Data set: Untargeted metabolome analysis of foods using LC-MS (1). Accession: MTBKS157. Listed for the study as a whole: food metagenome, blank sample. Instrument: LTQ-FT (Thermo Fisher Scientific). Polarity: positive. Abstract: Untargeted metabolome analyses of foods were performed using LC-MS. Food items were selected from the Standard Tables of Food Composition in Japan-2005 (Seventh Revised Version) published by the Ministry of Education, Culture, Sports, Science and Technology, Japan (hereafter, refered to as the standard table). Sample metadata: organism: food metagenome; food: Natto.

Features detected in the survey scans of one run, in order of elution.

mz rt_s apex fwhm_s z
520.339 5318 2.8e7 65 1
1039.673 5318 1.5e7 52 1
1038.674 5342 1.3e6 22 -
1036.654 5429 1.3e6 22 1
1052.685 5519 2.1e6 38 1
1040.686 5571 4.5e6 21 1
382.295 5621 3.7e6 26 1
1036.655 5730 2.6e6 20 1
1054.702 5751 4.8e6 34 1
994.646 5765 4.2e6 27 1
994.646 5805 4.1e6 20 1
1010.665 5929 9.0e6 37 1
1008.657 5940 5.0e7 37 1
1040.631 5972 1.4e6 17 1
1108.752 5983 1.5e6 40 1
994.646 5993 5.7e6 38 1
1008.659 6010 7.6e6 25 1
1022.677 6018 5.4e6 18 1
1034.678 6038 1.4e6 25 1
1054.646 6043 2.8e6 20 1
1008.660 6048 7.0e6 24 1
1022.670 6062 4.5e7 30 1
1123.769 6069 1.7e6 22 1
1053.722 6087 1.6e6 51 -
1008.657 6100 2.6e7 15 1
1067.739 6140 5.8e6 16 1
1036.693 6145 4.9e7 14 1
1137.786 6147 2.3e6 13 1
1067.738 6176 2.7e6 25 1
1053.723 6191 2.3e6 34 1
1022.676 6196 1.1e7 31 1
1050.711 6205 4.7e6 25 1
1036.692 6220 1.1e7 24 1
1067.737 6220 3.7e6 29 1
1081.751 6252 3.2e6 23 1
1050.705 6259 1.0e7 28 1
1151.796 6262 1.6e6 16 1
1137.781 6268 1.6e6 22 1
1036.691 6277 9.5e6 21 1
1067.737 6277 3.5e6 19 1
